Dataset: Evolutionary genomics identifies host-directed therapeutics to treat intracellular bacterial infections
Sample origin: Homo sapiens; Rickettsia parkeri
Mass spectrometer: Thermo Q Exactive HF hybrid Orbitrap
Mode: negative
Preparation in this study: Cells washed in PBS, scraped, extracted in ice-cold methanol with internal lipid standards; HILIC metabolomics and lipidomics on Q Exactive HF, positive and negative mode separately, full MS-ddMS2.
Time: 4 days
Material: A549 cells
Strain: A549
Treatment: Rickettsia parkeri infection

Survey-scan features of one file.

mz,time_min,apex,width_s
826.668,7.35,5.6e5,6
671.527,7.35,5.3e5,4
309.174,7.35,5.1e5,10
882.664,7.35,4.6e5,5
717.568,7.35,4.0e5,4
909.676,7.35,3.9e5,7
673.482,7.35,3.6e5,5
1131.764,7.35,3.1e5,4
693.624,7.35,3.1e5,4
800.670,7.35,3.0e5,4
592.568,7.35,2.7e5,5
858.624,7.35,2.4e5,3
393.285,7.35,2.1e5,4
840.576,7.35,2.0e5,7
711.559,7.35,1.9e5,8
855.597,7.35,1.8e5,6
664.590,7.36,1.7e6,5
897.712,7.36,1.6e6,4
311.169,7.36,1.3e6,9
325.184,7.36,1.3e6,9
654.563,7.36,1.0e6,4
788.546,7.36,8.2e5,10
1590.267,7.36,6.3e5,4
635.575,7.36,4.6e5,5
301.797,7.36,4.3e5,3
899.713,7.36,4.2e5,4
866.340,7.36,3.2e5,6
708.614,7.36,3.2e5,2
816.577,7.36,2.9e5,9
645.451,7.36,2.6e5,4
669.581,7.36,2.5e5,5
416.022,7.36,2.2e5,10
1556.243,7.36,2.1e5,5
668.579,7.36,2.0e5,5
742.577,7.37,1.7e6,5
638.574,7.37,1.3e6,4
806.608,7.37,1.0e6,10
819.635,7.37,9.3e5,6
768.593,7.37,8.5e5,4
339.200,7.37,6.9e5,10
301.787,7.37,5.9e5,2
618.584,7.37,4.1e5,4
863.599,7.37,2.7e5,5
1031.736,7.37,2.1e5,5
818.591,7.37,1.8e5,7
628.545,7.38,8.3e5,5
782.652,7.38,6.3e5,4
1582.263,7.38,4.5e5,4
939.685,7.38,4.4e5,7
797.651,7.38,4.2e5,4
792.592,7.38,3.4e5,5
837.416,7.38,3.4e5,3
353.200,7.38,3.3e5,9
675.391,7.38,3.1e5,9
395.389,7.38,2.7e5,11
633.344,7.38,2.4e5,12
923.665,7.38,2.3e5,5
1564.250,7.38,2.1e5,4
671.467,7.38,1.8e5,8
952.704,7.38,6.8e5,7
854.432,7.38,6.2e5,5
840.416,7.38,5.0e5,5
924.675,7.38,3.8e5,6
619.584,7.38,2.8e5,4
654.596,7.38,2.5e5,3
818.631,7.39,1.4e6,6
857.405,7.39,1.1e6,4
820.631,7.39,6.3e5,6
685.575,7.39,4.9e5,10
938.688,7.39,4.6e5,8
779.393,7.39,2.8e5,5
637.598,7.39,2.1e5,6
516.409,7.40,7.3e5,6
862.596,7.40,4.5e5,6
940.687,7.40,2.1e5,7
695.400,7.40,1.9e5,3
762.406,7.40,2.2e5,5
694.396,7.42,4.4e5,5
636.596,7.42,4.3e5,6
930.623,7.42,1.9e5,4
622.579,7.43,4.3e5,6
894.706,7.44,3.4e5,7
786.656,7.44,2.6e5,5
967.713,7.44,2.2e5,4
1210.806,7.45,9.4e5,5
644.599,7.45,9.2e5,5
872.642,7.45,4.3e5,10
301.787,7.45,3.0e5,6
1196.791,7.45,2.7e5,5
718.602,7.45,2.0e5,3
786.502,7.45,2.0e5,6
880.607,7.46,5.1e5,10
838.437,7.46,3.6e5,5
897.680,7.46,2.9e5,11
835.651,7.46,2.5e5,4
728.633,7.46,1.6e6,5
804.583,7.46,6.5e5,6
784.615,7.46,4.7e5,5
824.421,7.46,4.5e5,4
928.687,7.46,4.3e5,6
785.648,7.46,4.1e5,5
841.412,7.46,3.7e5,5
860.643,7.46,2.8e5,5
223.028,7.46,2.1e5,5
866.592,7.46,2.0e5,13
758.593,7.47,1.2e6,5
941.697,7.47,7.4e5,5
683.580,7.47,6.4e5,7
776.397,7.47,4.4e5,5
824.663,7.47,4.3e5,5
874.634,7.47,3.6e5,4
745.612,7.47,2.4e5,5
762.627,7.47,1.9e5,4
1150.783,7.47,1.9e5,6
1197.795,7.47,1.8e5,4
863.672,7.48,3.3e5,5
904.683,7.48,2.1e5,5
905.687,7.49,2.1e5,4
737.608,7.49,2.1e5,6
684.571,7.49,6.3e5,5
648.594,7.49,4.9e5,6
702.617,7.49,3.6e5,4
966.686,7.49,2.3e5,4
711.590,7.50,1.6e6,6
870.662,7.50,8.8e5,7
783.612,7.50,7.3e5,5
1057.749,7.50,7.0e5,8
694.600,7.50,3.8e5,5
732.578,7.50,2.3e5,5
732.625,7.50,2.1e5,7
762.589,7.50,1.9e5,6
871.663,7.51,9.7e5,4
826.627,7.51,3.1e5,13
896.681,7.51,1.8e5,6
914.687,7.53,3.5e5,8
848.639,7.54,1.5e6,4
885.437,7.54,3.1e5,4
926.651,7.54,2.3e5,5
732.544,7.54,2.0e5,4
958.694,7.55,3.0e5,6
715.554,7.55,2.8e5,6
697.543,7.55,2.6e5,5
845.645,7.55,2.3e5,3
830.606,7.55,2.2e5,5
868.447,7.55,1.9e5,4
834.662,7.55,1.3e6,6
806.610,7.55,7.4e5,5
954.687,7.55,5.9e5,6
851.639,7.55,4.6e5,5
896.697,7.55,4.6e5,4
729.569,7.55,4.1e5,5
940.666,7.55,3.6e5,5
712.559,7.55,3.2e5,5
1220.826,7.55,3.0e5,5
780.595,7.56,1.7e6,6
820.646,7.56,1.0e6,6
1083.764,7.56,6.1e5,9
711.558,7.56,3.6e5,5
832.623,7.57,2.6e5,7
786.460,7.57,3.5e5,4
815.664,7.57,3.1e5,5
761.628,7.57,1.9e5,4
891.712,7.58,1.1e6,6
885.711,7.58,5.5e5,4
1181.798,7.58,5.1e5,6
957.691,7.58,5.0e5,6
865.658,7.58,2.6e5,6
762.403,7.58,2.0e5,4
863.688,7.58,1.9e5,5
776.419,7.58,1.9e5,4
971.708,7.59,5.7e5,6
892.673,7.59,4.0e5,6
437.437,7.59,3.3e5,5
661.543,7.60,4.8e5,5
826.400,7.60,3.6e5,5
805.586,7.60,3.5e5,6
1134.784,7.60,3.5e5,5
675.617,7.60,3.1e5,5
794.609,7.60,2.4e5,7
647.527,7.60,2.4e5,5
675.667,7.60,2.3e5,5
812.384,7.60,2.2e5,5
729.638,7.60,6.6e5,6
943.681,7.60,3.6e5,7
870.706,7.60,3.1e5,5
1276.814,7.60,2.7e5,5
651.606,7.61,1.3e6,5
637.590,7.61,9.4e5,6
644.599,7.61,5.8e5,5
657.581,7.61,4.3e5,4
1048.754,7.61,3.5e5,5
720.616,7.61,1.9e5,6
687.606,7.62,1.4e6,4
843.661,7.62,8.4e5,4
1180.795,7.62,7.5e5,5
804.582,7.62,6.1e5,6
928.663,7.62,5.0e5,7
634.590,7.62,3.9e5,5
713.605,7.62,3.3e5,7
728.630,7.63,1.4e6,8
